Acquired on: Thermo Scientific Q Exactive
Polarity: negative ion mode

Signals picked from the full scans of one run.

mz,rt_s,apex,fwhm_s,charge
392.938,1016,2.2e5,6,-
552.928,1016,2.0e5,3,-
344.959,1016,8.0e5,15,-
305.197,1016,3.7e5,5,-
466.954,1016,2.5e5,5,-
248.986,1016,2.4e5,8,-
369.981,1016,2.2e5,8,-
247.985,1017,5.9e5,15,-
196.994,1017,3.7e5,8,-
143.999,1017,2.1e5,10,-
434.949,1017,8.5e5,8,-
412.967,1017,3.2e5,8,-
462.938,1017,2.9e5,8,-
544.940,1017,2.9e5,1,-
386.943,1017,6.9e5,13,-
180.932,1017,3.0e5,11,-
136.991,1017,2.8e5,59,-
386.788,1017,2.2e5,3,-
556.944,1017,1.9e5,2,-
304.851,1017,6.1e5,6,-
704.919,1017,2.0e5,2,-
222.891,1018,4.6e5,6,-
516.952,1018,8.3e5,13,-
118.970,1018,7.2e5,6,-
329.988,1018,6.5e5,17,-
494.970,1018,6.3e5,11,-
306.019,1018,3.6e5,5,-
299.006,1018,2.7e5,12,-
475.950,1018,2.0e5,3,-
166.984,1018,7.4e5,10,-
138.988,1018,2.1e5,5,-
447.967,1019,2.2e5,8,-
222.912,1019,1.3e6,3,-
386.781,1019,3.6e5,4,-
304.816,1019,3.1e5,3,-
638.947,1019,2.9e5,7,-
262.875,1019,2.2e5,5,-
180.038,1019,5.0e5,9,-
141.966,1019,4.3e5,8,-
227.005,1019,4.1e5,8,-
83.025,1019,4.0e5,2,-
221.031,1019,2.2e5,5,-
442.964,1019,2.2e5,2,-
506.985,1019,1.9e5,3,-
99.038,1020,3.2e5,8,-
263.148,1020,2.5e5,6,-
644.974,1020,2.1e5,2,-
463.969,1020,4.5e5,6,-
483.966,1020,3.0e5,4,-
763.963,1020,2.4e5,3,-
606.943,1020,2.1e5,3,-
330.990,1020,2.5e5,3,-
99.039,1020,2.4e5,2,-
223.129,1021,1.3e6,2,-
224.999,1021,9.0e5,56,-
225.995,1021,5.1e5,11,-
120.017,1021,4.6e5,8,-
430.984,1021,2.3e5,2,-
171.028,1021,2.3e5,3,-
138.988,1021,2.1e5,5,-
546.962,1021,1.9e5,4,-
304.851,1021,1.1e6,2,-
105.038,1021,6.0e5,16,-
262.876,1021,2.6e5,2,-
468.700,1021,2.0e5,3,-
197.049,1021,7.8e5,10,-
223.150,1021,4.9e5,6,-
306.019,1021,4.7e5,2,-
553.961,1021,4.2e5,2,-
305.231,1021,3.6e5,4,-
548.957,1021,2.6e5,6,-
422.968,1021,2.5e5,2,-
131.083,1021,1.6e6,17,-
75.009,1021,1.0e6,19,-
222.893,1021,6.0e5,3,-
304.820,1021,4.3e5,2,-
141.955,1021,2.2e5,4,-
884.956,1021,1.9e5,3,-
213.086,1022,1.3e6,18,-
180.042,1022,5.4e5,10,-
345.221,1022,2.3e5,5,-
331.000,1022,2.3e5,15,-
468.946,1022,7.5e5,16,-
674.949,1022,2.5e5,2,-
616.988,1022,2.4e5,4,-
677.957,1022,2.1e5,2,-
386.732,1022,2.0e5,4,-
305.195,1022,1.3e6,8,-
122.022,1022,9.7e5,28,-
504.971,1022,9.4e5,13,-
263.149,1022,2.8e5,3,-
741.007,1022,1.9e5,1,-
387.273,1023,6.5e5,3,-
223.148,1023,6.4e5,5,-
82.003,1023,5.2e5,8,-
305.227,1023,4.6e5,6,-
307.998,1023,4.3e5,6,-
511.027,1023,2.3e5,2,-
778.935,1023,2.3e5,6,-
307.003,1023,2.3e5,3,-
674.979,1023,2.1e5,2,-
532.983,1023,1.5e6,25,-
78.959,1023,1.4e6,4,-
598.955,1023,1.0e6,18,-
534.981,1023,3.9e5,2,-
722.461,1023,2.2e5,3,-
342.979,1023,1.6e6,63,-
524.967,1023,3.8e5,6,-
447.968,1023,2.6e5,2,-
99.038,1023,2.6e5,2,-
878.961,1023,2.2e5,3,-
614.986,1024,1.4e6,37,-
576.973,1024,7.1e5,17,-
141.966,1024,5.9e5,6,-
144.024,1024,3.6e5,9,-
494.995,1024,3.1e5,3,-
262.876,1024,2.7e5,6,-
210.000,1024,2.1e5,5,-
200.972,1024,2.1e5,4,-
444.986,1024,2.1e5,6,-
222.893,1024,6.8e5,2,-
304.820,1024,5.4e5,2,-
635.964,1024,3.8e5,3,-
721.958,1024,3.4e5,3,-
412.992,1024,3.3e5,16,-
512.959,1024,2.8e5,4,-
720.950,1024,2.5e5,3,-
681.962,1024,2.6e5,5,-
344.811,1024,2.1e5,7,-
697.957,1024,2.0e5,2,-
390.001,1024,3.9e5,6,-
142.076,1024,3.7e5,3,-
639.956,1024,3.6e5,5,2
386.735,1024,3.1e5,2,-
658.976,1025,1.1e6,22,1
546.475,1025,4.5e5,2,-
265.075,1025,3.6e5,10,-
557.953,1025,3.3e5,1,-
459.095,1025,3.2e5,4,-
669.969,1025,3.2e5,7,-
628.964,1025,2.9e5,2,-
201.020,1025,2.8e5,3,-
542.968,1025,2.2e5,3,-
78.959,1025,1.3e6,2,-
493.491,1025,4.9e5,3,-
768.021,1025,4.4e5,2,-
647.972,1025,3.7e5,4,-
505.472,1025,3.3e5,6,-
606.942,1025,3.0e5,4,-
755.977,1025,2.8e5,2,-
143.071,1025,2.6e5,5,-
439.963,1025,2.6e5,2,-
340.990,1025,2.5e5,3,-
541.098,1025,2.3e5,4,-
411.992,1025,1.1e6,50,-
223.148,1025,7.7e5,3,-
265.017,1025,5.1e5,25,-
904.985,1025,3.8e5,4,-
100.010,1026,5.0e5,11,-
616.998,1026,3.3e5,3,-
143.999,1026,2.6e5,3,-
717.965,1026,3.7e5,3,1
183.014,1026,3.5e5,2,-
526.988,1026,2.3e5,2,-
78.959,1026,1.4e6,6,-
630.960,1026,2.2e5,15,-
377.092,1027,3.7e5,7,-
480.967,1027,3.5e5,5,-
304.821,1027,6.1e5,2,-
295.089,1027,4.5e5,11,-
468.703,1027,3.8e5,7,-
128.005,1027,3.7e5,3,-
180.932,1027,3.0e5,6,-
886.467,1027,2.8e5,4,-
636.494,1027,2.4e5,2,-
304.852,1027,1.6e6,8,-
386.782,1027,9.1e5,7,-
548.957,1027,2.6e5,3,-
722.461,1027,2.5e5,8,-
696.989,1028,1.2e6,44,-
821.503,1028,5.3e5,2,-
541.979,1028,3.7e5,2,-
386.730,1028,3.5e5,2,-
551.976,1028,2.9e5,4,-
139.730,1028,2.8e5,5,-
553.960,1028,2.8e5,4,-
811.947,1028,2.6e5,2,-
915.486,1028,2.3e5,3,-
82.003,1028,6.7e5,6,-
587.475,1028,6.6e5,4,-
688.975,1028,3.9e5,12,-
792.981,1028,3.1e5,4,-
520.973,1028,2.5e5,2,-
155.033,1028,2.4e5,3,-
665.982,1028,2.3e5,3,-
841.472,1028,2.2e5,1,-
135.046,1028,2.2e5,5,-
141.145,1028,9.4e5,3,-
635.963,1028,7.2e5,3,-
740.978,1028,6.9e5,18,-
305.230,1028,6.2e5,3,-
513.488,1028,4.8e5,5,-
387.323,1028,3.6e5,4,-
472.037,1028,3.4e5,3,-
751.976,1028,3.0e5,2,-
544.941,1028,3.0e5,6,-
938.944,1028,2.6e5,4,-
860.937,1028,2.4e5,3,-
680.958,1029,1.6e6,24,-
803.963,1029,7.6e5,4,-
550.949,1029,5.3e5,24,-
626.944,1029,2.6e5,3,-
562.971,1029,5.1e5,8,-
636.994,1029,3.2e5,4,-
845.466,1029,2.8e5,7,-
182.013,1029,1.3e6,65,-
143.076,1029,1.9e5,2,-
592.028,1030,4.6e5,11,-
99.038,1030,3.1e5,12,-
592.976,1030,2.9e5,5,-
97.027,1030,2.5e5,2,-
545.972,1030,1.1e6,19,-
118.970,1030,8.8e5,19,-
304.818,1030,7.7e5,9,-
554.015,1030,5.6e5,12,1
885.965,1030,4.2e5,4,-
534.982,1030,4.2e5,3,-
471.985,1030,3.9e5,2,-
139.730,1030,3.0e5,1,-
203.033,1030,2.5e5,5,-
122.025,1030,1.9e5,4,-
222.892,1030,8.4e5,12,-
710.480,1030,7.2e5,19,-
198.976,1030,5.1e5,11,-
602.977,1030,4.2e5,2,-
869.992,1030,3.7e5,1,-
553.989,1031,1.2e6,12,-
389.006,1031,5.6e5,5,-
263.149,1031,3.5e5,5,-
755.976,1031,3.4e5,3,-
181.087,1031,3.3e5,9,-
778.936,1031,2.5e5,3,-
586.975,1031,1.6e6,23,-
844.964,1031,1.2e6,26,-
512.986,1031,1.1e6,14,-
606.971,1031,5.8e5,3,-
756.041,1031,4.8e5,2,-
904.984,1031,4.2e5,4,-
386.736,1031,3.9e5,7,-
595.492,1031,3.9e5,4,-
673.029,1031,3.8e5,3,-
493.492,1031,3.5e5,2,-
710.973,1031,3.2e5,5,-
561.975,1031,5.4e5,1,-
429.024,1031,4.3e5,5,-
565.970,1031,4.0e5,3,-
942.940,1031,3.4e5,1,-
927.968,1031,3.2e5,3,-
115.076,1031,3.2e5,5,-
967.968,1031,2.7e5,2,-
362.982,1031,5.3e5,11,-
763.961,1031,3.8e5,2,-
621.998,1031,2.4e5,4,-
632.952,1032,5.5e5,24,-
802.955,1032,4.5e5,3,-
653.503,1032,3.0e5,2,-
509.987,1032,2.3e5,6,-
471.009,1032,1.0e6,49,-
131.083,1032,8.5e5,11,-
792.483,1032,6.4e5,9,-
688.945,1032,4.1e5,3,-
838.043,1032,3.7e5,2,-
751.978,1032,3.4e5,6,-
554.490,1032,3.2e5,2,-
127.997,1032,1.3e6,20,-
386.789,1032,1.1e6,4,-
373.011,1032,1.0e6,45,-
521.969,1032,5.0e5,6,-
468.713,1032,4.2e5,6,-
222.896,1032,3.7e5,3,-
223.122,1032,3.6e5,1,-
183.014,1032,3.3e5,5,-
720.950,1032,2.6e5,5,-
668.977,1033,1.5e6,26,-
709.979,1033,1.4e6,31,-
587.476,1033,8.2e5,3,-
721.959,1033,5.7e5,5,-
554.991,1033,4.7e5,2,-
633.980,1033,3.3e5,5,-
171.028,1033,2.6e5,4,-
927.467,1033,2.5e5,2,-
78.959,1033,1.1e6,8,-
624.484,1033,5.0e5,4,-
365.964,1033,3.9e5,4,-
769.024,1033,3.6e5,2,-
563.515,1033,3.4e5,2,-
424.982,1033,3.1e5,2,-
106.041,1033,8.0e5,1,-
305.229,1033,7.7e5,15,-
83.025,1033,5.0e5,1,-
756.982,1033,2.5e5,2,-
729.976,1034,5.2e5,6,-
829.490,1034,3.5e5,3,-
345.220,1034,2.6e5,9,-
762.962,1034,1.3e6,23,-
387.268,1034,1.2e6,15,-
628.477,1034,7.0e5,12,-
347.021,1034,6.4e5,50,-
541.979,1034,5.7e5,3,-
387.319,1034,4.4e5,13,-
676.994,1034,4.0e5,2,-
770.947,1034,3.2e5,3,-
797.542,1034,2.6e5,3,-
82.003,1034,6.1e5,3,-
469.352,1034,5.7e5,13,-
522.011,1034,4.1e5,1,-
811.950,1034,2.9e5,2,-
551.445,1034,2.8e5,8,-
863.005,1034,2.7e5,5,-
729.947,1034,2.4e5,5,-
140.798,1035,5.6e5,4,-
156.998,1035,5.5e5,5,-
282.975,1035,2.7e5,3,-
756.542,1035,3.1e5,1,-
710.974,1035,2.9e5,4,-
283.962,1035,2.7e5,2,-
697.956,1035,2.1e5,2,-
674.978,1035,3.6e5,3,-
750.981,1036,1.4e6,10,-
89.024,1036,1.2e6,25,-
944.007,1036,5.6e5,6,-
603.973,1036,5.0e5,5,-
942.941,1036,4.5e5,3,-
781.004,1036,4.1e5,1,-
472.037,1036,4.1e5,2,-
886.467,1036,3.9e5,2,-
769.023,1036,3.9e5,2,-
688.974,1036,3.8e5,4,-
927.971,1036,3.4e5,2,-
744.015,1036,3.3e5,2,-
124.002,1036,2.8e5,4,-
594.990,1036,1.1e6,16,-
778.992,1036,9.2e5,15,-
616.998,1036,5.4e5,1,-
891.025,1036,4.9e5,5,-
881.972,1036,3.7e5,3,-
534.995,1036,3.5e5,2,-
915.486,1036,3.3e5,2,-
172.958,1036,3.2e5,2,-
951.993,1036,3.1e5,4,-
800.471,1036,3.0e5,4,-
669.969,1036,2.8e5,5,-
615.956,1036,2.4e5,5,-
735.507,1036,4.6e5,2,-
139.730,1036,3.3e5,5,-
210.000,1036,3.0e5,5,-
747.989,1037,3.2e5,4,-
223.148,1037,8.9e5,13,-
669.479,1037,8.3e5,4,-
82.003,1037,6.9e5,2,-
635.992,1037,6.6e5,2,-
799.046,1037,3.8e5,2,-
878.961,1037,3.3e5,4,-
591.971,1037,3.1e5,4,-
860.938,1037,2.8e5,9,-
591.993,1037,2.5e5,3,-
291.008,1037,1.3e6,49,-
714.956,1037,6.9e5,9,-
674.038,1037,5.6e5,2,-
860.996,1037,5.5e5,4,-
541.979,1037,4.2e5,2,2
652.962,1037,2.8e5,10,-
669.977,1037,2.8e5,1,-
811.949,1037,2.6e5,2,-
885.966,1038,4.7e5,4,-
612.003,1038,4.7e5,2,-
718.468,1038,4.7e5,3,2
747.488,1038,4.2e5,3,-
677.466,1038,3.9e5,3,-
763.464,1038,3.1e5,2,2
858.512,1038,2.5e5,2,-
756.541,1038,2.8e5,1,-
97.027,1038,3.2e5,2,-
142.085,1038,3.1e5,5,-
717.017,1038,4.9e5,15,-
845.968,1038,3.1e5,2,-
139.730,1038,3.0e5,3,-
592.975,1038,2.3e5,2,-
262.876,1039,2.7e5,8,-
127.997,1039,1.3e6,8,-
594.963,1039,5.4e5,4,-
715.540,1039,3.9e5,2,-
157.123,1039,3.8e5,8,-
534.981,1039,3.6e5,3,-
451.988,1039,3.3e5,5,-
142.320,1039,3.3e5,2,-
118.970,1039,7.8e5,26,-
493.492,1039,4.8e5,1,-
140.889,1040,1.1e6,4,-
822.980,1040,7.1e5,2,-
